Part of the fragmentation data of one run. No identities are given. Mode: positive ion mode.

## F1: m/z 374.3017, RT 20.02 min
mass/charge, Relative
109.0751, 100
143.0446, 96
144.0414, 90
232.1661, 84
149.0642, 69
110.0759, 65
160.0740, 65
119.0506, 57
152.0863, 50
139.1103, 48
146.0584, 47
136.0581, 41
215.1194, 20
161.1009, 16
243.7442, 12
339.9107, 8
225.1736, 7

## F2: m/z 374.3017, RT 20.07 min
mass/charge, Relative
120.0414, 100
109.1010, 46
110.0799, 44
144.0440, 37
328.2537, 36
164.1061, 35
103.9831, 30
163.0810, 27
258.7076, 22
135.1143, 18
109.0742, 14
332.4048, 13
148.1096, 12
366.8590, 12
237.0354, 11
329.1042, 11
120.0900, 5
262.3123, 4

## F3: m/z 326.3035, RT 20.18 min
mass/charge, Relative
107.0832, 100
135.1147, 56
203.0845, 46
167.0612, 40
211.0592, 29
172.0640, 21
188.1127, 18
217.2011, 10
251.1261, 4

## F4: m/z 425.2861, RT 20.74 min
mass/charge, Relative
425.2827, 100
163.1462, 37
130.0631, 25
131.0484, 25
111.0498, 22
343.1672, 22
349.1421, 17
366.0934, 17
353.1958, 14
113.0960, 13
139.0446, 13
112.0162, 12
110.0685, 11
187.0761, 7
230.1394, 7
109.0996, 7
110.1048, 6
277.0583, 6

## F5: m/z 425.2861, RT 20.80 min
mass/charge, Relative
425.2834, 100
233.0832, 78
244.0979, 54
150.1324, 45
175.1447, 38
150.0278, 34
109.0608, 32
172.0367, 31
278.1506, 26
194.1665, 24
116.1101, 23
241.1551, 23
141.0536, 22
130.0437, 17
299.1779, 16
218.8705, 15
267.2256, 14
128.0761, 13

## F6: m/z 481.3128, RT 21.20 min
mass/charge, Relative
187.0769, 100
252.1062, 89
223.0700, 80
117.0996, 66
445.3550, 63
137.0956, 63
225.0851, 62
201.0539, 52
146.0562, 52
128.1031, 49
139.0974, 49
186.0517, 46
145.0982, 45
100.0735, 44
193.0998, 43
239.1056, 43
198.0735, 40
143.1057, 39

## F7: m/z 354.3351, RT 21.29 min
mass/charge, Relative
109.0636, 100
105.0679, 74
130.0599, 73
125.0931, 67
147.1124, 49
107.0860, 45
109.0996, 44
133.0971, 41
278.2405, 35
171.0343, 28
111.1146, 24
170.0574, 23
100.0740, 20
119.0835, 20
327.2829, 20
282.1490, 19
177.1989, 12
317.7371, 6

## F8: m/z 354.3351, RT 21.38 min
mass/charge, Relative
121.0991, 100
157.0865, 74
109.1005, 67
131.0729, 41
264.2144, 35
143.0612, 25
212.1398, 22
111.0816, 19
214.1409, 13
302.2287, 13
171.0617, 11
200.0601, 4

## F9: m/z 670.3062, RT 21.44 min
mass/charge, Relative
597.2144, 100
541.1538, 87
329.0974, 55
653.2772, 33
409.0621, 32
485.0880, 26
598.2211, 18
147.1147, 13
119.0825, 10
654.2689, 10
161.0556, 9
135.0781, 7
255.0169, 6
231.0747, 6
331.0074, 6
232.1077, 5
133.0995, 5
109.0773, 5

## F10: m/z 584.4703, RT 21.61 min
mass/charge, Relative
327.1517, 100
133.0828, 91
199.0339, 79
236.0992, 71
165.0901, 68
177.1064, 64
283.1780, 49
420.0728, 46
212.9767, 45
566.3267, 44
223.0751, 44
125.0935, 42
159.0807, 35
433.7221, 30
360.1204, 29
251.1040, 29
161.1236, 27
113.1332, 26

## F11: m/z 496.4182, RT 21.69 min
mass/charge, Relative
133.0845, 100
107.0459, 61
137.0421, 52
201.0555, 46
226.0993, 41
153.0620, 38
414.3955, 33
213.0478, 27
314.1327, 26
129.1023, 24
247.1122, 23
331.2725, 22
359.1440, 22
489.8304, 19
197.0605, 18
287.7191, 15
211.9066, 14
195.0722, 14

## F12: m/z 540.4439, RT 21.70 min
mass/charge, Relative
129.1003, 100
120.0787, 46
225.0860, 32
137.1281, 28
257.0568, 23
177.1138, 20
178.1218, 19
103.0737, 18
471.0768, 17
288.1131, 15
133.0837, 14
243.2119, 14
252.1086, 11
296.0628, 11
179.0281, 10
270.1159, 10
141.0898, 9
362.3138, 9

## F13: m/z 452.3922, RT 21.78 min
mass/charge, Relative
210.0585, 100
107.0816, 61
154.0677, 34
293.1408, 32
241.2065, 29
174.0829, 28
105.0322, 27
143.0773, 25
352.3466, 20
133.0864, 19
118.8383, 14
226.0933, 11
228.1064, 10
208.0756, 8
126.0886, 7
128.8560, 4
210.1229, 4

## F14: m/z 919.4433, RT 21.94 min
mass/charge, Relative
919.4446, 100
793.4307, 88
792.4246, 19
794.4291, 11
102.1245, 7
486.1340, 6
568.1752, 6
610.2086, 5
582.1887, 5
484.1295, 5
469.0940, 5
597.0822, 4
280.0482, 3
793.3282, 3
567.1464, 3

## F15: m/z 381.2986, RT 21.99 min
mass/charge, Relative
109.0979, 100
107.0831, 54
121.1003, 54
135.1201, 29
147.1203, 25
154.0647, 15
259.8727, 11
279.1620, 11
244.2544, 7

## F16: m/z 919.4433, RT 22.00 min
mass/charge, Relative
919.4427, 100
793.4312, 74
483.1057, 9
792.4285, 7
484.1112, 6
529.1315, 4
486.1276, 3
794.4445, 3
474.1284, 3
527.1340, 3
794.4738, 3
485.1373, 2
777.3607, 2
421.1008, 2

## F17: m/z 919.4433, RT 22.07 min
mass/charge, Relative
919.4418, 100
793.4318, 70
792.4238, 7
483.1097, 6
484.1196, 5
665.1292, 3
794.4414, 3
610.2108, 3
640.4022, 3
323.2132, 3
364.1169, 3
486.1299, 2
566.1750, 2
455.0737, 2
876.3685, 2

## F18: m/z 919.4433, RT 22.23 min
mass/charge, Relative
919.4420, 100
793.4318, 54
792.4288, 15
794.4403, 8
483.1038, 7
468.0891, 5
247.1962, 3
795.0148, 2
469.0970, 2
448.1342, 2
876.3946, 2
682.4296, 2

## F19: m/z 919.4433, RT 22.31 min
mass/charge, Relative
919.4422, 100
793.4313, 79
483.1096, 9
792.4252, 9
794.4301, 7
582.1970, 5
777.4100, 3
640.1229, 3
511.3201, 3
376.0994, 3

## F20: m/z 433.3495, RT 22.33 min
mass/charge, Relative
137.1284, 100
131.0697, 81
168.0675, 72
133.0845, 65
159.0806, 51
263.1948, 34
103.0346, 34
331.2724, 23
250.8010, 22
123.0547, 18
412.7188, 18
125.0345, 15
272.0124, 14
135.1126, 13
347.8746, 11
120.0897, 7
315.9475, 5
426.2775, 4

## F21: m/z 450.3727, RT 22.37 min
mass/charge, Relative
283.2646, 100
225.0872, 89
105.0332, 81
110.1047, 41
188.0752, 35
341.3037, 28
182.0713, 24
196.0813, 23
237.0857, 20
208.1241, 20
253.1187, 19
150.0641, 18
227.0948, 17
156.0858, 17
241.1404, 16
214.0940, 16
185.0561, 14
164.1569, 14

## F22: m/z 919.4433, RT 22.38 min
mass/charge, Relative
919.4438, 100
793.4325, 60
794.4392, 10
469.0900, 10
483.1121, 6
792.4235, 5
484.1068, 5
567.1686, 4
454.0982, 4
453.0536, 3
876.3668, 3
883.0550, 3
566.1513, 3
794.2225, 3
435.2596, 2
418.2001, 2
808.3123, 2
582.1931, 2

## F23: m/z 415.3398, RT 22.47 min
mass/charge, Relative
340.2517, 100
205.1167, 51
348.8096, 15
120.0935, 13
154.0488, 7
250.7840, 5
340.3630, 3

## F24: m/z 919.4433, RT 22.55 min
mass/charge, Relative
919.4442, 100
793.4308, 61
794.4373, 14
792.4097, 8
483.1028, 7
299.1190, 6
529.1489, 4
516.1289, 4
694.1773, 3
777.3792, 3
229.1226, 3
487.1473, 2
682.4120, 2
665.2690, 2

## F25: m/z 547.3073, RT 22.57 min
mass/charge, Relative
193.0107, 100
187.0738, 89
213.0876, 64
185.0600, 58
171.0794, 50
265.1174, 46
157.0666, 46
196.0864, 40
241.0828, 38
241.1165, 38
128.0599, 34
211.1095, 32
199.0722, 29
147.0462, 27
117.0971, 24
209.0937, 24
221.0911, 23
123.1161, 22

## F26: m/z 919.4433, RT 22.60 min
mass/charge, Relative
919.4447, 100
793.4332, 56
794.4368, 11
792.4164, 9
582.1890, 7
484.1203, 4
197.0602, 4
541.1398, 4
469.0839, 3
172.1084, 3
708.1951, 2
653.1366, 2
182.8465, 2
734.3476, 2
876.3685, 2
542.1421, 2
453.3077, 2
408.6545, 2

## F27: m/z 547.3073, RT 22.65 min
mass/charge, Relative
187.0742, 100
193.0116, 87
199.0744, 59
305.1390, 55
125.0940, 21
133.0271, 20
193.1001, 16
304.2707, 16
251.1106, 15
292.1372, 15
150.1369, 14
159.0422, 13
197.0970, 12
173.0927, 12
181.0637, 12
225.0897, 11
149.0979, 11
241.0756, 10

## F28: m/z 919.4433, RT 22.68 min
mass/charge, Relative
919.4430, 100
793.4290, 79
792.4235, 13
355.8604, 11
794.4327, 9
473.1187, 4
471.1799, 4
483.1083, 3
454.0596, 3
791.4003, 3
483.1396, 3
376.1195, 3
154.0901, 3
695.9634, 3
794.2404, 3
387.1389, 2
486.1286, 2

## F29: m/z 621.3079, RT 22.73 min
mass/charge, Relative
223.0502, 100
147.1170, 88
227.1989, 82
125.0971, 61
143.0820, 60
221.0951, 60
321.0271, 59
193.1001, 53
575.3251, 50
159.0881, 43
509.1736, 41
453.1196, 40
310.1777, 39
224.0803, 38
433.1545, 36
606.4172, 29
397.0674, 28
279.1124, 27

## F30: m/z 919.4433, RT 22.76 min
mass/charge, Relative
919.4423, 100
793.4304, 64
794.4280, 8
483.1055, 5
792.4127, 4
529.1393, 4
487.1381, 4
901.4166, 3
427.3413, 3
612.0184, 2
567.1707, 2
693.5883, 2
484.1094, 2
795.1626, 2
793.5635, 2
472.1009, 2
669.1755, 2

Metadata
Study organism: Environmental
MS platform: Agilent 6545 LC/Q-TOF
Sample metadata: medium: GAM medium; treatment: CortisoneAcetate
Data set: Drug metabolism by the human gut microbiome
Keywords: Human microbiome, drug metabolism
